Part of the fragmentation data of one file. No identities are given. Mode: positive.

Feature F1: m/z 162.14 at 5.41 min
mz	RelativeIntensity [%]
82.9918	8
94.9503	14
117.9812	16
119.0334	3
133.0230	13
134.0326	8
134.9406	100
136.0650	6
144.9600	54

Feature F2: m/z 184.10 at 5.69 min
mz	RelativeIntensity [%]
109.0504	17
112.0018	16
123.0441	6
137.0560	19
137.9960	20
142.0018	8
151.9509	6
153.0264	7
154.1312	7
155.1070	15
165.0557	100
165.9335	96
167.1377	8
167.9757	16

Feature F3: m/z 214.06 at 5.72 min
mz	RelativeIntensity [%]
129.1239	4
139.9884	37
153.8961	100
155.0729	14

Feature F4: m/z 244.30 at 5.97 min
mz	RelativeIntensity [%]
118.0065	10
119.9458	15
129.0074	10
146.9852	21
155.8955	13
167.8889	42
181.1025	15
185.0397	11
200.0428	12
217.0920	29
224.9682	100
226.0267	91
227.0602	79
228.1351	18

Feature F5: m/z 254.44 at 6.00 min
mz	RelativeIntensity [%]
195.2053	95
212.0678	6
220.1059	5
237.2311	100

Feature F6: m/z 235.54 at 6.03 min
mz	RelativeIntensity [%]
69.8875	6
109.9754	37
118.0048	50
137.9131	11
148.9167	7
162.0571	46
163.0402	5
165.9661	100
166.9486	6
189.9935	15
207.0747	51
208.0376	6
217.0427	21
217.9582	6

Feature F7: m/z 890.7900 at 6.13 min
mz	RelativeIntensity [%]
324.3234	7
701.1366	7
728.3591	15
769.4084	9
770.4649	12
811.5939	9
845.8217	12
852.6008	28
854.4061	9
857.7322	27
871.3862	100
872.4846	43
873.3739	36
878.0435	10

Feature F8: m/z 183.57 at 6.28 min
mz	RelativeIntensity [%]
88.9588	7
109.0681	15
112.0039	14
123.0453	6
136.9760	18
137.9471	17
141.9851	9
155.0575	25
164.9510	100
166.0506	49
167.0903	7
168.0096	18
171.2213	11
173.8889	7

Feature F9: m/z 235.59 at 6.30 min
mz	RelativeIntensity [%]
109.8803	6
117.9910	100
119.0443	4
131.9455	7
162.1275	11
165.9338	19
189.9740	3
207.0087	14
217.0526	4

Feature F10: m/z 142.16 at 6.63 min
mz	RelativeIntensity [%]
73.9739	19
74.9324	60
95.9218	22
97.0292	100

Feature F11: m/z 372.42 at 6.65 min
mz	RelativeIntensity [%]
118.0172	40
254.1620	100
254.9399	22

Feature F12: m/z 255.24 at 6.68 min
mz	RelativeIntensity [%]
195.2200	99
196.0923	13
212.1208	6
220.1103	5
237.1713	100
238.0658	14

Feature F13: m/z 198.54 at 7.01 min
mz	RelativeIntensity [%]
137.9710	4
154.0052	100
155.0452	9
162.8729	15
179.9579	63
180.9505	14

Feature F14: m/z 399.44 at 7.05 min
mz	RelativeIntensity [%]
140.1000	13
203.0264	12
219.1311	7
250.0345	100
251.0286	5
264.1042	4
270.0606	4
282.2961	6
283.1744	4
284.1394	4
298.0594	48
380.2107	22
381.0869	27
381.9695	35

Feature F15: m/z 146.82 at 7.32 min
mz	RelativeIntensity [%]
59.9565	5
85.9949	10
86.9350	50
103.9839	44
128.0648	83
129.0211	100
130.0700	19

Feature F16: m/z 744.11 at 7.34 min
mz	RelativeIntensity [%]
283.1854	3
319.1671	92
401.1913	69
425.2011	100
426.4079	3
519.4211	6
543.3507	77
544.4485	3
624.8120	3
625.3587	99
626.4728	3
725.5349	5

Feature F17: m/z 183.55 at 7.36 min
mz	RelativeIntensity [%]
97.0045	6
98.9948	7
111.9509	22
123.1311	9
124.9520	6
136.0574	8
137.0010	20
137.9578	17
152.0142	8
152.9583	6
155.0950	16
164.9467	100
166.0727	59
168.0412	9

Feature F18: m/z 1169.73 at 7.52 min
mz	RelativeIntensity [%]
999.1419	13
1024.6827	12
1025.7273	5
1050.4208	46
1051.5061	100
1052.3870	39
1110.0000	5
1111.1819	5
1132.6801	9
1146.8572	11
1150.3567	20
1152.3136	28
1153.5896	9

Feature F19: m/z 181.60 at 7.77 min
mz	RelativeIntensity [%]
119.0080	4
121.9708	3
123.0004	3
125.0981	6
136.0412	28
138.0024	5
151.9564	3
153.1318	9
153.9271	8
155.0560	3
163.0251	11
164.0584	20
164.9096	100

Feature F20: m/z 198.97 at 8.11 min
mz	RelativeIntensity [%]
137.9070	5
154.0173	100
155.0379	10
162.9081	12
179.9574	48
180.9686	17

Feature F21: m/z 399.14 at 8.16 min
mz	RelativeIntensity [%]
140.0298	12
195.0762	8
250.0078	100
252.0894	3
264.2213	5
270.0499	5
298.0890	54
299.2630	5
354.1735	4
355.1904	4
380.3051	46
381.2672	25
382.0630	47
383.0395	7

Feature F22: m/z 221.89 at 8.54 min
mz	RelativeIntensity [%]
104.0037	100
117.0053	5
118.0137	21
163.0029	19
175.0134	5
176.0914	5
177.0889	31
192.0710	6
203.0892	34
204.0871	13
205.0040	8
213.1271	6

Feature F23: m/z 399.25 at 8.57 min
mz	RelativeIntensity [%]
136.0033	4
140.0926	6
250.1323	100
251.1521	5
270.1519	4
298.0727	46
380.2452	23
381.2372	19
382.0836	43
383.1433	4

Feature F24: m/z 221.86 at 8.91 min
mz	RelativeIntensity [%]
104.0455	100
116.9553	5
118.0232	17
133.9164	9
163.0696	17
164.9529	3
175.0851	5
177.0934	22
179.0495	3
203.1174	29
204.1929	20
205.1336	11

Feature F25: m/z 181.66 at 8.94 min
mz	RelativeIntensity [%]
106.9986	6
121.0423	5
122.9181	16
124.9659	8
134.8653	3
136.0967	8
138.9509	4
148.9516	26
153.0879	6
162.9105	100
164.0112	58
164.9939	5

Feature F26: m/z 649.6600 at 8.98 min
mz	RelativeIntensity [%]
325.1523	22
449.2268	16
477.2055	22
489.2144	22
504.2287	15
507.2287	75
567.3129	16
574.3104	22
589.3148	50
590.3243	15
603.2990	51
604.2838	17
631.2775	100
632.2803	30

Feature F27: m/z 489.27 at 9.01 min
mz	RelativeIntensity [%]
322.2184	25
325.0862	18
340.0427	21
368.2041	100
370.3330	44
395.1669	34
396.2722	14
407.3270	10
417.2667	16
429.3323	28
445.2663	23
447.2783	15
471.3209	91
472.2304	22

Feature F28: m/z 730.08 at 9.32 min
mz	RelativeIntensity [%]
319.1964	100
320.3305	6
401.2185	63
402.2608	5
410.2561	10
411.2032	86
519.3218	33
528.3801	6
529.4254	77
610.4141	15
611.3400	89
685.3106	47
686.3134	9
711.4342	10

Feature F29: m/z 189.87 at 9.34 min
mz	RelativeIntensity [%]
85.9388	3
126.0523	6
128.9818	35
129.9548	21
142.9784	12
158.0714	7
170.9946	100
172.0081	18
172.8787	4

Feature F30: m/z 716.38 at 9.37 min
mz	RelativeIntensity [%]
319.1999	100
320.2426	14
397.2699	86
398.2654	17
401.2398	57
402.2788	12
515.3784	64
516.4731	15
519.3840	9
596.3593	12
597.3499	93
598.3751	18
671.2921	18
673.4200	12

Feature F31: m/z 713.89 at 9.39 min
mz	RelativeIntensity [%]
319.2365	90
385.4028	14
395.1600	96
396.2090	21
401.2274	61
513.4217	66
565.0252	25
566.1635	18
595.3843	100
596.3654	19
669.3253	88
670.3308	33
671.3749	70
695.4659	14

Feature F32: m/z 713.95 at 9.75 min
mz	RelativeIntensity [%]
319.2223	95
395.3465	92
396.3206	25
401.2239	66
503.5417	11
513.3472	66
595.3106	100
596.3867	32
669.4025	67
670.3569	35
671.3664	63
694.2126	12
695.3068	34
696.4074	11

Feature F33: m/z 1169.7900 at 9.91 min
mz	RelativeIntensity [%]
1024.3998	10
1025.3734	18
1026.4529	6
1050.3862	48
1051.4470	100
1052.4104	27
1053.4751	9
1078.4370	7
1111.3988	4
1131.4470	7
1132.4028	14
1133.4111	6
1151.1874	16
1152.1671	9

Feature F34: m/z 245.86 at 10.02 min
mz	RelativeIntensity [%]
119.9854	34
129.0476	22
156.0358	18
169.9389	16
171.0915	12
181.0189	100
182.0698	11
185.1011	20
200.1106	9
202.0412	36
217.0194	82
226.9930	87
228.1662	75
229.1240	27

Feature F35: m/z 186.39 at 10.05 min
mz	RelativeIntensity [%]
166.9500	35
167.8702	100
168.9156	11

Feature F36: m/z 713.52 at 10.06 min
mz	RelativeIntensity [%]
319.1297	100
395.3283	90
401.2724	47
513.2816	73
565.0750	37
566.0679	21
595.3705	83
596.3520	25
669.3325	97
670.2897	38
671.2596	55
694.1806	22
695.3394	26
696.2993	24

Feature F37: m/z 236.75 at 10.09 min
mz	RelativeIntensity [%]
109.9457	33
110.9171	31
117.9466	34
118.9466	36
148.8416	100
163.0333	52
165.9564	45
166.9889	80
176.9451	19
190.9736	22
191.9816	50
208.0753	73
218.0049	30
219.1014	21

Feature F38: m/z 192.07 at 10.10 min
mz	RelativeIntensity [%]
132.9236	55
162.1435	17
163.0602	100
164.0805	12
176.9449	72

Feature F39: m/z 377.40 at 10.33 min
mz	RelativeIntensity [%]
229.9424	100
231.0483	4
237.1152	4
248.1166	4
260.9483	7
269.2358	5
332.0786	6
333.1292	5
358.0862	25
359.1022	33
360.0549	10

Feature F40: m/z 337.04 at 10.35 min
mz	RelativeIntensity [%]
121.0326	3
163.9293	10
173.0246	5
199.0511	100
200.1263	7
204.9918	7
215.9915	15
276.0398	12
277.0108	5
294.0952	5
301.2336	4
318.1144	8
319.1719	17

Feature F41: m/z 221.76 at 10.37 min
mz	RelativeIntensity [%]
103.9966	95
117.9557	6
136.9848	6
162.9605	15
165.0292	30
175.1194	36
176.0504	14
176.9913	10
190.0928	6
193.0803	17
194.2392	24
203.0376	100
204.1435	38
209.9169	29

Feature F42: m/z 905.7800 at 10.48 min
mz	RelativeIntensity [%]
769.2328	14
824.5062	13
831.9125	22
846.4149	13
847.3122	43
861.2380	28
873.5924	11
878.5351	29
879.5117	15
886.2935	89
886.9512	65
887.6358	100
888.4954	17
889.3148	13

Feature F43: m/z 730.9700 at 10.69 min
mz	RelativeIntensity [%]
319.2341	100
320.3046	13
401.2573	55
402.2494	10
411.2751	73
412.2998	15
519.3028	55
520.4151	14
529.3704	62
530.4022	14
611.3297	98
612.3281	21
711.4419	10
712.4407	6

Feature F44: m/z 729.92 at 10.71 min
mz	RelativeIntensity [%]
319.1849	100
320.2981	4
401.1934	64
409.3271	5
410.3196	10
411.2332	93
519.3213	42
528.4426	8
529.4128	75
610.4251	14
611.3229	91
685.4350	4
710.4658	5
711.3996	11

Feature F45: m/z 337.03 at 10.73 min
mz	RelativeIntensity [%]
120.9338	3
163.9685	10
173.0017	4
199.1163	100
200.0417	7
204.9636	8
216.0432	14
276.0668	11
277.0773	4
294.1129	4
318.0817	6
319.0703	5

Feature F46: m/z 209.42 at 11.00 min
mz	RelativeIntensity [%]
69.9555	7
83.9136	22
109.9301	12
124.9502	42
136.0336	9
146.0641	4
152.9051	17
163.9683	13
165.9392	21
181.0378	100
182.1444	6
189.9436	10
191.0541	10
191.9705	59

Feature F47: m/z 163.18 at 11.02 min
mz	RelativeIntensity [%]
59.8910	100
61.0184	6
84.8697	6
101.9713	25
102.9134	98
119.0203	4
119.8779	5
120.9979	4
121.9819	4
134.0163	4
135.0464	4
144.0370	18
145.0727	13
145.9746	11

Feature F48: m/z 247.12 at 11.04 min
mz	RelativeIntensity [%]
117.9907	73
120.9545	52
132.9460	100
135.1014	47
146.9085	40
149.9860	85
178.0274	42
192.0479	55
203.0433	52
204.1534	79
220.0614	53
228.0088	53
228.9466	53
230.0802	69

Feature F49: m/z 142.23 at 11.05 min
mz	RelativeIntensity [%]
73.9732	18
74.9867	82
95.9378	23
96.9429	100

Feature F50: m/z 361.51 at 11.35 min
mz	RelativeIntensity [%]
117.8840	26
213.9326	28
217.0443	100
229.9802	18
239.9436	16
243.9740	24
245.0134	74
245.9064	25
271.0934	15
315.1346	11
317.1472	12
343.0525	67
343.8154	22
345.1683	11

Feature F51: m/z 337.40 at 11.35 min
mz	RelativeIntensity [%]
120.9078	5
160.9846	4
164.0022	15
173.0075	8
199.0482	100
200.0305	17
205.0150	11
216.0482	23
217.0507	6
276.0952	18
277.0995	8
294.1036	7
318.0908	10
319.1146	9

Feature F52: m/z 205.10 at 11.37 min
mz	RelativeIntensity [%]
84.9523	15
148.0405	7
162.1024	10
163.9120	100
174.0616	7
174.9767	28

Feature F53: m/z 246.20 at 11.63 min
mz	RelativeIntensity [%]
119.9746	35
129.0558	9
156.0462	21
181.1177	100
182.0203	10
185.0111	9
186.0751	7
200.1562	7
217.0943	74
218.0860	9
219.1726	11
227.0424	45
228.0384	48
229.0658	27

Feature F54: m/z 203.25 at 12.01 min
mz	RelativeIntensity [%]
73.9063	21
89.0749	9
112.9334	24
114.0164	4
125.0326	17
128.0103	5
132.0250	13
143.0457	79
144.0481	26
157.8965	13
171.0411	15
174.9322	20
184.8987	100
186.1951	6

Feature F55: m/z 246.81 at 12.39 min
mz	RelativeIntensity [%]
118.0060	65
129.0353	26
150.1138	31
178.0482	24
181.1275	24
182.0976	35
192.1447	27
193.0318	29
204.1469	55
218.2006	55
219.1404	36
227.9866	88
229.1099	100
230.0990	24

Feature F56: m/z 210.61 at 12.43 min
mz	RelativeIntensity [%]
69.9015	7
97.8902	6
109.9395	76
111.0845	10
138.1113	5
140.0277	5
150.0958	7
150.9930	7
165.9392	16
182.0820	13
183.1306	32
192.0148	100
193.0721	33
194.1684	11

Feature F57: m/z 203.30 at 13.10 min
mz	RelativeIntensity [%]
89.9421	6
100.0796	12
112.9349	25
125.1128	9
131.9874	8
142.9182	81
144.1352	11
158.0616	8
160.0187	7
160.9105	7
174.9815	7
183.9120	6
184.9480	100
186.0709	27

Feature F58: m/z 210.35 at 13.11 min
mz	RelativeIntensity [%]
109.9068	48
124.9989	5
136.0253	5
138.0558	5
145.9103	4
152.8656	4
163.9680	10
165.9317	20
181.0091	46
182.0693	9
183.1400	9
191.0225	4
192.0381	100
192.9882	13

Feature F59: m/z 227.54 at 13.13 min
mz	RelativeIntensity [%]
95.8914	5
98.0005	5
151.9188	11
168.0571	3
168.9451	10
193.1746	7
208.9920	64
210.0176	100
211.0307	72

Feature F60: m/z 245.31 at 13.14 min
mz	RelativeIntensity [%]
111.8641	6
120.0336	12
129.0270	9
146.9574	35
156.0224	6
181.1299	36
185.0421	10
200.1828	7
202.0305	27
209.0484	5
217.0651	27
226.0832	45
227.0061	100
228.0346	22

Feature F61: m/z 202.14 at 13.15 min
mz	RelativeIntensity [%]
60.0408	17
142.9409	100
158.1414	3
184.0755	22
185.0571	4

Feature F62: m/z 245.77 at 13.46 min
mz	RelativeIntensity [%]
119.9173	33
128.9798	9
155.9344	15
180.9933	100
182.1381	8
185.0867	7
186.0541	5
200.0569	6
201.0605	4
216.9988	59
218.0579	10
227.0108	33
228.0372	44
229.1568	11

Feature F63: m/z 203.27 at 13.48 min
mz	RelativeIntensity [%]
73.9953	14
84.9269	4
86.0980	7
100.0593	6
112.8852	21
117.9722	4
125.1171	4
131.8999	5
142.8332	88
158.0813	7
174.8910	5
183.9841	5
184.9286	100
185.9112	18

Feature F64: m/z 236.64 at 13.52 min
mz	RelativeIntensity [%]
109.8889	53
110.9243	32
137.9524	17
148.9409	62
162.0150	28
162.9719	60
166.0024	82
166.9881	100
191.0348	26
192.0218	35
207.0374	24
208.0781	86
209.0706	18
218.0327	41

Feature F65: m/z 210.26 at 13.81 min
mz	RelativeIntensity [%]
97.9594	4
109.9583	60
125.0575	6
138.0792	4
140.0891	3
146.0041	4
150.0357	3
152.8854	3
163.9373	8
165.9608	13
181.0448	31
181.9961	9
192.0480	100
193.0367	4

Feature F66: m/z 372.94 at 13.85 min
mz	RelativeIntensity [%]
117.9168	23
118.9361	10
191.9280	35
253.1144	4
254.1260	40
255.1311	100
256.1941	14
354.1674	5
355.1118	12

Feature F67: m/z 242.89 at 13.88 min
mz	RelativeIntensity [%]
128.9582	6
167.9711	3
198.1674	5
224.0649	11
225.0907	100
226.0634	13

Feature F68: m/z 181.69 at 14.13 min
mz	RelativeIntensity [%]
124.9446	6
135.9345	25
153.0522	4
154.0596	4
162.9717	7
164.0064	14
164.9251	100

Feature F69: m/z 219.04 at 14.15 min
mz	RelativeIntensity [%]
118.0495	44
119.0798	59
128.9378	16
150.0524	9
157.9041	16
158.8134	11
161.8442	28
173.1031	12
175.0442	34
176.1065	8
186.0323	49
187.0362	7
200.0284	52
201.1226	100

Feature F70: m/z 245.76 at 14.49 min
mz	RelativeIntensity [%]
119.9488	42
129.1068	11
156.0302	15
157.9894	5
181.0163	100
182.0948	13
185.1203	10
186.0099	6
200.1076	6
217.0157	83
218.1107	10
227.0150	38
227.9985	45
229.1248	13

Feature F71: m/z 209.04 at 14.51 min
mz	RelativeIntensity [%]
69.9993	5
83.9662	15
110.0210	5
124.9239	30
135.9549	10
140.0151	9
152.9852	18
163.9590	16
165.0738	5
165.9424	31
181.0309	100
189.9413	16
191.0040	13
192.0560	61

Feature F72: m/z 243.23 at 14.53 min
mz	RelativeIntensity [%]
128.9792	7
153.0382	5
177.8900	3
183.0919	3
196.1624	3
198.1266	8
210.2162	6
224.0620	22
225.0675	100
226.0141	16
228.0781	4

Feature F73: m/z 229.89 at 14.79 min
mz	RelativeIntensity [%]
69.8905	13
115.9312	10
167.8982	51
183.1442	6
186.0102	20
210.9709	100
211.9935	22
213.0658	11

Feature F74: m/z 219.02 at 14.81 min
mz	RelativeIntensity [%]
89.8925	55
101.9953	11
117.9461	89
119.0319	11
128.8865	15
129.9524	11
150.1611	7
159.8585	11
162.0735	12
173.0532	17
175.1344	21
200.1049	43
201.0535	100
201.9975	24

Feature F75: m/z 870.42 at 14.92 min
mz	RelativeIntensity [%]
302.9055	18
319.0909	6
383.1318	15
455.0000	6
501.1377	11
641.0574	30
679.0365	75
682.2139	41
722.9327	100
724.4230	11
825.5930	13
851.5901	45
852.4998	14
853.4938	13

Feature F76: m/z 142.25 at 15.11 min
mz	RelativeIntensity [%]
73.8788	17
74.8959	49
95.9344	22
96.9067	100

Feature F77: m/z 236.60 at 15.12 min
mz	RelativeIntensity [%]
109.9395	28
110.9086	21
117.9821	89
118.9656	100
148.8615	65
162.0355	19
163.0422	48
165.9072	51
166.9203	64
190.9811	19
191.9532	30
206.9921	20
208.1303	44
218.0117	24

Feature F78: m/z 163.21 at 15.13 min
mz	RelativeIntensity [%]
82.8944	5
94.9693	18
95.9597	4
118.0022	17
119.0249	12
133.0075	8
133.9971	6
134.9412	100
135.9678	44
144.9378	56
146.0061	22
147.0958	4

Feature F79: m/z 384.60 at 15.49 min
mz	RelativeIntensity [%]
140.0612	34
202.9314	100
203.9570	81
340.3141	4
365.1914	20
366.1859	23
367.2098	11

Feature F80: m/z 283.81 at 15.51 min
mz	RelativeIntensity [%]
151.0460	13
152.1189	18
166.0923	11
169.0686	14
191.9735	59
219.0940	57
220.1250	10
224.1027	12
238.2364	10
251.1297	20
265.1749	100
266.1529	62
267.1492	31
274.0959	47

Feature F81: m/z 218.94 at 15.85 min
mz	RelativeIntensity [%]
74.1094	24
102.1198	25
118.0316	48
119.0110	86
128.9907	22
145.0691	10
149.9997	11
158.9321	22
175.0980	37
184.1776	9
185.9731	70
187.0819	20
200.0983	100
200.9922	76

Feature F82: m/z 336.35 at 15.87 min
mz	RelativeIntensity [%]
120.9620	6
163.9677	19
173.0683	10
199.0203	100
200.0193	10
205.0099	15
216.0992	22
217.1542	5
276.1546	22
277.1961	5
294.1709	6
317.1142	7
318.1693	10
319.1624	16

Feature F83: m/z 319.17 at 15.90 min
mz	RelativeIntensity [%]
142.9537	9
168.9509	13
182.1012	15
198.0936	100
199.0958	21
257.2269	9
276.1818	5
301.0454	10

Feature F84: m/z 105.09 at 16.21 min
mz	RelativeIntensity [%]
57.9749	6
59.8928	100
86.0062	38
87.9855	6

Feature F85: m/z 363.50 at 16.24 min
mz	RelativeIntensity [%]
118.1340	28
139.9271	22
183.0014	29
201.1775	16
217.1057	28
218.0101	58
245.2655	14
246.2069	23
247.1652	18
273.1809	63
319.0309	20
344.2601	100
345.1905	84
346.2830	38

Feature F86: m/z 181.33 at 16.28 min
mz	RelativeIntensity [%]
118.9710	6
119.9981	8
120.9991	6
125.0073	8
136.0007	28
137.0098	12
138.0047	4
139.0586	4
153.0290	19
154.0384	5
162.0696	7
162.9877	29
164.0985	20
164.9409	100

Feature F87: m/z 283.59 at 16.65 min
mz	RelativeIntensity [%]
151.0169	26
151.9952	19
169.0371	29
191.9680	26
193.0405	100
218.9324	55
237.1424	14
247.1973	21
250.2183	58
251.1054	24
264.1301	18
265.1028	99
266.1354	50
267.0821	24

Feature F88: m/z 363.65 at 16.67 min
mz	RelativeIntensity [%]
118.0965	47
182.9884	100
203.0840	23
216.1166	23
244.1205	43
246.1441	19
263.0802	26
273.0445	34
273.7096	61
293.8932	26
344.3022	71
345.2160	93
346.1331	77
354.0819	40

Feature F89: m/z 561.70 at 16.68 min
mz	RelativeIntensity [%]
183.1428	5
201.0329	50
202.1377	6
243.0638	83
244.1564	10
319.1883	100
320.1820	15
361.1949	58
362.2267	6
401.2868	23
402.3617	4
443.1877	82
444.3003	13
543.3651	5

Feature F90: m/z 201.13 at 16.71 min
mz	RelativeIntensity [%]
83.9764	30
99.9464	20
122.1113	16
138.0449	5
154.0562	100
155.0832	9
164.9788	85
168.0144	12
183.0717	46

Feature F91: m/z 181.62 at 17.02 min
mz	RelativeIntensity [%]
112.0261	6
125.0360	12
135.9154	26
137.9644	4
153.0485	8
163.0201	13
164.0239	24
164.9109	100

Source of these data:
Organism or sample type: Streptomyces coelicolor
Instrument: LTQ FT
Preparation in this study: nanoDESI-MS directly from colonies on agar; polar and non-polar extraction solvents; LTQ FT instrument.
Study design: Streptomyces coelicolor colonies on agar were analysed by nanoDESI-MS to test the effect of an actinobacterial signaling metabolite (HYM) compared with untreated controls. Colonies were sampled over several days in polar and non-polar modes.
Run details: time: day 3; treatment: HYM signaling metabolite; material: colony on agar; method: nanoDESI-MS non-polar
Study: Streptomyces coelicolor vs. bacterial signaling molecules
